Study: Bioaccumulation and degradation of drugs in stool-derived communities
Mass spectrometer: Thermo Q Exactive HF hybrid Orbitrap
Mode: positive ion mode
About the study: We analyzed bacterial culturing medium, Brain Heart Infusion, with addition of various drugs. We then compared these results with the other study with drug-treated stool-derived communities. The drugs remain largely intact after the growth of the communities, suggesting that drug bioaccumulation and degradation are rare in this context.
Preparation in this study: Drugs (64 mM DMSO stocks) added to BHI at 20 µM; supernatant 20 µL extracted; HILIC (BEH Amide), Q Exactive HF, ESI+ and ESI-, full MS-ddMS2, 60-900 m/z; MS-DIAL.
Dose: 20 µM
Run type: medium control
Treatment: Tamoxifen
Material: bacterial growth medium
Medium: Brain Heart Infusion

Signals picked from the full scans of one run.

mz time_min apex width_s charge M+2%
321.1810 0.55 5.2e5 4 - -
344.2275 0.55 4.6e5 2 - -
190.1187 0.55 4.3e5 3 - -
311.1601 0.55 3.7e5 2 - -
289.1577 0.55 3.2e5 3 - -
117.0059 0.56 4.4e6 2 - -
217.9773 0.56 3.6e6 3 - -
175.9827 0.56 3.1e6 4 - -
319.1863 0.56 2.4e6 5 - -
194.1289 0.56 1.7e6 7 - -
453.3073 0.56 1.6e6 4 - -
199.1443 0.56 1.4e6 2 - -
241.0270 0.56 1.3e6 2 - -
232.0639 0.56 1.1e6 4 - -
195.1229 0.56 1.0e6 3 - -
180.9419 0.56 7.9e5 2 - -
200.0918 0.56 6.8e5 4 - -
255.1706 0.56 3.5e5 2 - -
158.0634 0.56 2.3e6 6 - -
287.1965 0.57 4.5e6 3 - -
255.9631 0.57 2.2e6 7 - -
254.9646 0.58 4.3e6 6 - -
365.9027 0.58 3.4e6 5 - -
221.9732 0.58 2.9e6 5 - -
134.9563 0.58 2.7e6 4 - -
165.5011 0.58 2.7e6 3 - -
212.0917 0.58 2.3e6 4 - -
324.8763 0.58 2.2e6 3 - -
143.9901 0.58 2.1e6 3 - -
223.9685 0.58 2.0e6 8 - -
111.0556 0.58 1.4e6 4 - -
278.0143 0.58 1.4e6 2 - -
354.2384 0.58 1.3e6 1 - -
135.0554 0.58 9.7e5 2 - -
402.8902 0.58 4.4e6 4 - -
63.0070 0.58 2.6e6 6 - -
153.9930 0.59 2.1e6 2 - -
176.9507 0.59 1.4e6 4 - -
161.0267 0.60 2.0e6 4 - -
246.9313 0.60 1.8e6 3 - -
145.9858 0.60 3.8e6 4 - -
81.0041 0.60 2.3e6 6 - -
373.0071 0.60 2.1e6 2 - -
83.0166 0.61 1.9e6 7 - -
62.9905 0.61 3.4e6 5 - -
115.0504 0.61 2.5e6 5 - -
65.9941 0.61 2.4e6 6 - -
274.1835 0.61 1.5e6 4 - -
453.3072 0.63 1.2e6 3 - -
62.0190 0.64 3.5e6 6 - -
154.0863 0.65 4.3e6 8 - -
204.1231 0.65 2.5e6 5 - -
273.1810 0.65 2.3e6 8 - -
162.0774 0.65 3.4e6 4 - -
339.1373 0.65 3.1e6 3 - -
146.0601 0.65 3.0e6 5 - -
168.1019 0.65 1.3e6 3 - -
174.1125 0.66 1.4e6 3 - -
292.1038 0.66 9.4e5 5 - -
305.1706 0.67 3.4e6 7 - -
160.0968 0.67 2.6e6 2 - -
111.0636 0.67 2.4e6 9 - -
186.0762 0.67 2.0e6 4 - -
225.1234 0.67 1.4e6 5 - -
275.1599 0.67 9.6e5 5 - -
138.0914 0.69 3.4e6 8 - -
301.1182 0.69 1.3e6 4 - -
209.9439 0.69 8.7e5 4 - -
236.9626 0.69 4.6e6 4 - -
104.0709 0.69 1.6e6 4 - -
108.0446 0.69 1.6e6 5 - -
378.0378 0.69 9.4e5 2 - -
233.0955 0.69 7.9e5 4 - -
180.9418 0.69 6.7e5 4 - -
149.0710 0.70 3.5e6 5 - -
220.9761 0.70 1.8e6 7 - -
188.0917 0.70 1.5e6 5 - -
421.2443 0.70 1.4e6 3 - -
172.0968 0.70 1.4e6 6 - -
177.1022 0.70 8.0e5 5 - -
93.3094 0.70 7.4e5 4 - -
165.1023 0.70 4.8e5 4 - -
207.1856 0.71 2.2e6 3 - -
204.0867 0.71 1.2e6 4 - -
135.0553 0.71 1.1e6 2 - -
284.1969 0.71 6.5e5 3 - -
120.0657 0.71 6.4e5 4 - -
298.1760 0.71 6.2e5 4 - -
139.0867 0.71 5.9e5 2 - -
128.5139 0.71 2.7e6 5 - -
229.1547 0.71 1.6e6 8 - -
241.0818 0.71 7.6e5 2 - -
299.0324 0.71 6.2e5 3 - -
328.2230 0.71 5.9e5 3 - -
173.1285 0.72 4.0e6 5 - -
128.0707 0.72 2.1e6 6 - -
201.1234 0.72 1.8e6 5 - -
241.1698 0.72 1.7e6 5 - -
199.9753 0.72 1.3e6 4 - -
236.0950 0.72 1.0e6 4 - -
198.1126 0.72 8.5e5 8 - -
278.0144 0.72 5.6e5 2 - -
292.0298 0.72 5.6e5 4 - -
227.1390 0.72 4.4e6 6 1 -
93.0567 0.72 3.4e6 3 - -
122.0966 0.72 3.1e6 4 - -
168.0631 0.72 2.7e6 3 - -
93.0586 0.72 2.5e6 4 - -
283.1479 0.72 1.3e6 3 - -
213.1023 0.72 1.3e6 4 - -
221.9679 0.72 1.3e6 6 - -
263.9988 0.72 1.1e6 2 - -
194.1732 0.72 1.0e6 5 - -
208.0968 0.72 1.0e6 4 - -
93.3077 0.72 9.0e5 5 - -
89.5071 0.72 8.0e5 11 - -
237.1232 0.72 6.3e5 5 - -
140.9958 0.72 6.2e5 17 - -
309.1451 0.72 3.8e5 6 - -
201.9758 0.72 3.6e5 3 - -
331.9153 0.73 8.9e5 3 - -
239.1390 0.73 8.9e5 3 - -
296.0329 0.73 7.1e5 4 - -
296.0693 0.73 6.8e5 4 - -
147.0917 0.73 6.8e5 4 - -
141.9833 0.73 5.9e5 10 - -
229.0117 0.73 5.0e5 2 - -
142.0863 0.73 4.6e5 3 - -
117.0059 0.74 2.7e6 8 - -
309.1557 0.74 9.8e5 6 - -
388.2270 0.74 8.6e5 5 - -
132.0656 0.74 7.5e5 3 - -
163.0866 0.74 4.7e5 6 - -
331.1382 0.74 4.2e5 3 - -
124.0758 0.74 3.7e6 10 1 -
196.0582 0.74 6.5e5 2 - -
194.0812 0.74 3.5e5 5 - -
156.0655 0.75 3.3e6 3 - -
174.0761 0.75 2.1e6 3 - -
342.0746 0.75 7.9e5 4 - -
301.0482 0.75 6.8e5 4 - -
224.1393 0.75 4.8e5 6 - -
387.2023 0.75 4.5e5 3 - -
130.9665 0.75 3.2e5 3 - -
287.1602 0.75 3.2e5 7 - -
259.1653 0.76 1.5e6 12 - -
511.2555 0.76 1.3e6 5 1 -
288.1342 0.76 7.5e5 5 - -
212.0917 0.76 7.2e5 9 - -
374.2114 0.76 6.0e5 6 - -
439.1316 0.76 5.1e5 3 - -
305.8993 0.76 4.9e5 7 - -
529.2660 0.76 4.8e5 4 - -
469.3024 0.76 3.7e5 4 - -
113.0711 0.76 3.5e5 7 - -
266.1500 0.76 3.2e5 3 - -
266.1652 0.77 1.3e6 7 - -
159.1129 0.77 1.3e6 7 - -
296.1353 0.77 8.9e5 5 - -
226.0121 0.77 5.0e5 8 - -
92.5529 0.77 3.8e5 5 - -
169.9773 0.77 3.8e5 15 - -
172.9564 0.77 3.5e5 7 - -
345.0790 0.77 3.4e5 3 - -
340.2232 0.77 3.4e5 3 - -
169.0761 0.77 4.5e6 4 - -
227.1543 0.77 3.9e6 6 1 -
158.0812 0.77 1.9e6 5 - -
120.0479 0.77 1.5e6 3 - -
291.1549 0.77 1.1e6 5 - -
287.8887 0.77 9.8e5 7 - -
130.1591 0.77 8.2e5 5 - -
247.1077 0.77 8.0e5 4 - -
141.0659 0.77 3.7e5 3 - -
97.5147 0.77 3.4e5 7 - -
79.0086 0.78 4.4e6 4 - -
252.1231 0.78 7.3e5 5 - -
235.1077 0.78 6.7e5 4 - -
473.1165 0.78 4.6e5 3 - -
227.9953 0.78 3.1e5 2 - -
205.1700 0.79 4.7e6 5 - -
146.9803 0.79 3.1e6 30 - -
176.0918 0.79 2.4e6 2 - -
317.0302 0.79 9.2e5 5 - -
224.0117 0.79 8.2e5 14 - -
184.0968 0.79 6.6e5 4 - -
328.9154 0.79 1.7e6 8 - -
200.9957 0.79 1.4e6 12 - -
336.1895 0.79 1.1e6 4 - -
180.1019 0.79 1.1e6 4 - -
261.1445 0.79 9.7e5 7 - -
181.9883 0.79 7.1e5 14 - -
269.1133 0.79 6.6e5 4 - -
335.0324 0.79 6.1e5 4 - -
291.1343 0.79 5.9e5 9 - -
360.1957 0.79 5.3e5 3 - -
283.1652 0.79 4.5e5 6 - -
280.1808 0.79 4.4e5 6 - -
111.0555 0.79 3.9e5 5 - -
270.1813 0.79 3.2e5 11 - -
